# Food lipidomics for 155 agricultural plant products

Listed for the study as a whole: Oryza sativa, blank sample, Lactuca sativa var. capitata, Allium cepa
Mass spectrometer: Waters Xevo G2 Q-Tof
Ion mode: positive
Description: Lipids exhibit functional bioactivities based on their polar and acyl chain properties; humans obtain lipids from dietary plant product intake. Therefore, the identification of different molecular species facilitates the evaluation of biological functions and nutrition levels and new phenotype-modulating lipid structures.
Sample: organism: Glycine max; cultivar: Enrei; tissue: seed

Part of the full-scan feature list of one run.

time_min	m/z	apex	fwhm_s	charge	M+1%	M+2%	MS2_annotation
7.01	902.770	3.4e3	15	-	-	-
7.09	921.751	7.9e3	20	1	63	-
7.09	895.728	6.4e3	11	1	72	-
7.09	937.722	3.7e3	20	1	50	-
7.09	900.769	3.2e3	18	1	79	-
7.12	864.761	4.1e4	9	1	57	20	C53H102NO7+
7.12	931.804	8.5e3	11	1	72	-
7.15	886.746	2.3e5	9	1	62	-
7.15	890.777	1.8e5	15	1	66	-	C55H100O7 [M+NH4]+
7.15	927.773	1.5e4	9	1	66	-
7.15	957.817	1.0e4	18	-	-	-
7.15	855.736	7.5e3	10	1	53	-
7.15	943.811	6.8e3	10	-	-	-
7.15	891.685	3.3e3	21	-	-	-
7.19	912.762	7.3e5	10	1	60	-	C57H102NO7+
7.19	916.793	3.2e5	14	1	66	-	C57H106NO7+
7.19	953.788	3.5e4	10	1	67	-	C59H105N2O7+
7.19	881.757	1.2e4	12	1	71	-
7.19	918.700	3.8e3	13	-	-	-
7.19	926.773	3.2e3	10	-	-	-
7.19	1028.842	2.3e3	10	1	88	-
7.23	912.658	1.1e4	10	-	-	-
7.23	933.692	5.6e3	14	1	44	-
7.23	968.820	4.2e3	6	1	65	-
7.23	982.799	2.8e3	10	-	-	-
7.23	916.653	2.7e3	14	-	-	-
7.23	874.758	2.2e3	12	-	-	-
7.29	904.789	4.1e3	15	-	-	-
7.34	812.652	8.5e3	7	1	64	-
7.34	900.763	4.0e3	17	-	-	-
7.37	940.791	8.9e3	17	1	68	-
7.37	897.752	4.1e3	15	1	55	-
7.40	892.791	1.3e5	12	1	59	20
7.40	944.824	2.2e4	12	1	74	-
7.40	866.777	1.4e4	10	1	66	13
7.40	863.749	1.2e4	17	-	-	-
7.40	893.710	6.6e3	8	1	36	-
7.40	901.780	4.3e3	15	-	-	-
7.40	903.778	3.2e3	31	-	-	-
7.44	888.762	3.7e5	8	1	60	-	C55H102NO7+
7.44	929.789	2.2e4	8	1	63	-
7.44	933.821	4.3e3	19	1	76	-
7.44	858.756	2.7e3	8	1	21	-
7.44	909.701	2.5e3	15	1	52	-
7.47	918.809	2.7e5	12	1	64	24
7.47	959.832	1.2e4	10	1	50	-
7.47	970.837	1.1e4	10	1	82	-
7.47	988.847	4.2e3	21	1	61	-
7.51	914.778	5.3e5	10	1	61	-	C57H104NO7+
7.51	955.804	2.8e4	10	1	70	-	C59H107N2O7+
7.51	883.764	8.2e3	12	1	87	-
7.51	915.676	6.2e3	14	-	-	-
7.51	923.766	5.2e3	17	-	-	-
7.51	928.797	3.7e3	18	-	-	-
7.51	936.700	3.3e3	12	-	-	-
7.51	883.798	2.7e3	16	-	-	-
7.54	840.705	1.0e4	8	1	71	18
7.54	919.721	7.7e3	19	1	60	-
7.54	935.708	4.5e3	8	1	56	-
7.57	866.723	3.2e4	8	1	54	-	TG 52:7, C55H92O6 [M+NH4]+
7.60	942.807	2.9e4	11	1	67	-
7.60	940.791	6.4e3	6	-	-	-
7.64	816.702	8.2e3	9	-	-	-
7.64	902.781	5.0e3	22	-	-	-
7.64	968.830	2.8e3	11	-	-	-
7.64	905.788	2.6e3	23	-	-	-
7.68	894.737	4.6e5	9	-	-	-
7.68	934.761	4.1e4	9	-	-	-
7.68	864.758	3.2e4	9	1	49	-
7.68	946.834	3.1e4	11	1	69	30
7.68	896.747	2.7e4	11	-	-	-
7.68	921.821	2.7e4	19	-	-	-
7.68	968.815	1.2e4	13	1	59	-
7.68	906.751	5.9e3	9	1	64	-
7.68	913.660	4.7e3	13	-	-	-
7.68	963.780	3.5e3	11	-	-	-
7.68	904.787	2.8e3	17	-	-	-
7.68	923.824	2.3e3	15	-	-	-
7.71	890.774	1.5e5	15	1	61	-	C55H104NO7+
7.71	931.802	1.2e4	15	1	65	-
7.71	897.695	1.0e4	11	1	40	-
7.71	930.805	2.4e3	11	-	-	-
7.75	916.788	2.5e5	15	1	62	-	C57H106NO7+
7.75	972.847	2.9e4	8	1	69	21
7.75	854.716	2.4e4	8	1	57	-
7.75	957.814	1.8e4	21	1	68	-
7.78	842.715	1.1e5	8	1	56	-
7.78	880.731	4.6e4	8	1	62	22	C56H98NO6+
7.81	922.743	6.1e3	17	-	-	-
7.81	923.760	3.6e3	15	1	57	-
7.85	910.756	5.4e3	15	-	-	-
7.85	933.818	3.3e3	19	-	-	-
7.89	868.733	4.3e5	9	1	60	21	TG 52:6, C55H94O6 [M+NH4]+
7.89	944.819	4.0e4	11	1	62	-
7.89	909.762	1.6e4	11	1	66	-
7.89	922.823	1.4e4	29	-	-	-
7.92	892.791	6.4e4	8	1	68	-
7.92	970.838	3.1e4	15	1	71	-	C61H112NO7+
7.92	964.794	4.4e3	10	-	-	-
7.96	894.751	5.5e6	8	1	74	24
7.96	897.104	9.8e4	8	-	-	-
7.96	935.776	9.8e4	8	1	66	-
7.96	895.632	9.8e4	13	1	76	-
7.96	895.891	6.8e4	8	-	-	-
7.96	897.603	2.3e4	10	-	-	-
7.96	948.851	1.7e4	13	1	67	36
7.96	895.318	1.5e4	6	-	-	-
7.96	985.619	8.8e3	8	-	-	-
7.96	983.619	7.1e3	8	1	65	-
7.96	908.766	6.8e3	22	-	-	-
7.96	1010.829	6.4e3	10	1	83	-
7.96	1024.849	4.6e3	8	-	-	-
7.99	895.841	1.8e4	11	-	-	-
7.99	918.672	2.3e3	10	-	-	-
8.03	918.806	2.0e5	9	1	64	-
8.03	856.735	7.7e4	9	1	58	22	TG 51:5, C54H94O6 [M+NH4]+
8.03	974.867	2.4e4	13	1	65	-
8.03	818.717	1.6e4	11	1	56	-
8.03	959.836	1.4e4	11	1	45	-
8.03	924.784	6.5e3	17	-	-	-
8.03	915.682	4.1e3	15	-	-	-
8.06	844.735	3.6e5	6	1	59	20	TG 50:4, C53H94O6 [M+NH4]+
8.06	882.748	1.8e5	9	1	59	20	C56H100NO6+
8.06	880.713	5.7e4	9	-	-	-
8.06	930.811	3.1e3	9	-	-	-
8.10	921.758	8.7e3	13	-	-	-
8.10	391.280	5.1e3	11	1	30	-
8.14	987.849	4.6e3	13	-	-	-
8.14	941.797	2.6e3	11	-	-	-
8.17	870.751	2.9e6	8	1	59	18	TG 52:5, C55H96O6 [M+NH4]+
8.17	911.778	4.9e4	11	1	67	20	C57H103N2O6+
8.17	946.837	3.2e4	8	1	64	-
8.17	949.838	2.5e3	13	-	-	-
8.17	871.490	2.3e3	8	-	-	-
8.17	986.851	2.3e3	17	-	-	-
8.21	972.855	1.8e4	9	1	63	-
8.24	896.768	6.3e6	13	1	78	28	TG 54:6, C57H98O6 [M+NH4]+
8.24	897.136	2.1e5	9	1	86	64
8.24	897.649	1.2e5	9	1	84	-
8.24	898.885	1.1e5	13	-	-	-
8.24	900.107	7.1e4	9	-	-	-
8.24	899.364	6.7e4	9	-	-	-
8.24	898.380	6.3e4	9	-	-	-
8.24	900.347	4.7e4	9	-	-	-
8.24	897.337	3.2e4	9	-	-	-
8.24	901.087	1.0e4	9	-	-	-
8.24	879.736	7.4e3	9	-	-	-
8.24	1026.865	5.1e3	13	1	72	-
8.28	937.792	9.8e4	13	1	68	23	C59H105N2O6+
8.28	987.639	8.6e3	11	1	46	-
8.28	1012.851	6.8e3	11	1	73	-
8.28	897.238	3.3e3	11	-	-	-
8.28	899.517	2.5e3	9	-	-	-
8.31	858.750	6.7e4	11	1	66	21	TG 51:4, C54H96O6 [M+NH4]+
8.31	832.735	7.9e3	7	-	-	-
8.31	966.807	4.8e3	15	1	66	-
8.31	902.726	3.5e3	11	-	-	-
8.31	917.698	3.1e3	15	1	57	-
8.35	884.765	2.6e5	9	1	61	22	TG 53:5, C56H98O6 [M+NH4]+
8.35	820.735	7.8e4	9	1	58	-	TG 48:2, C51H94O6 [M+NH4]+
8.35	923.785	3.7e4	9	-	-	-
8.35	925.793	1.4e4	9	-	-	-
8.35	976.875	8.3e3	17	1	80	-
8.39	846.750	5.1e5	11	1	58	19	TG 50:3, C53H96O6 [M+NH4]+
8.39	920.822	2.0e4	7	1	58	-
8.39	970.832	5.4e3	13	-	-	-
8.42	910.781	2.9e4	11	1	61	-
8.46	913.792	9.3e4	11	1	63	-
8.46	872.643	9.0e4	11	-	-	-
8.46	948.849	8.1e3	13	-	-	-
8.46	963.638	5.8e3	8	-	-	-
8.46	988.852	5.6e3	9	1	91	-
8.46	1002.870	4.9e3	9	1	55	-
8.46	916.797	4.7e3	10	1	38	-
8.46	943.804	2.4e3	15	-	-	-
8.46	928.818	2.3e3	8	-	-	-
8.49	872.767	5.6e6	9	1	74	23
8.49	874.122	1.3e5	9	-	-	-
8.49	875.100	8.6e4	6	-	-	-
8.49	855.738	4.6e3	9	-	-	-
8.49	962.646	3.5e3	9	-	-	-
8.49	599.503	2.3e3	11	-	-	-
8.53	974.869	1.2e4	13	1	66	-
8.53	881.753	4.1e3	21	-	-	-
8.57	898.782	6.0e6	11	1	77	27	TG 54:5, C57H100O6 [M+NH4]+
8.57	899.153	2.0e5	7	2	58	-
8.57	900.152	1.7e5	7	-	-	-
8.57	901.141	1.2e5	7	-	-	-
8.57	902.125	6.4e4	7	-	-	-
8.57	900.396	6.0e4	7	-	-	-
8.57	901.639	3.8e4	9	-	-	-
8.57	898.069	3.6e3	11	-	-	-
8.57	898.150	3.0e3	11	-	-	-
8.60	939.807	9.8e4	13	1	64	20	C59H107N2O6+
8.60	987.651	7.0e3	11	1	49	109
8.60	1014.861	6.8e3	15	1	66	16
8.60	1028.881	6.0e3	8	1	49	-
8.60	834.751	4.8e3	13	1	54	-
8.60	1000.882	2.8e3	9	1	47	-
8.64	860.766	6.0e4	10	1	57	17	TG 51:3, C54H98O6 [M+NH4]+
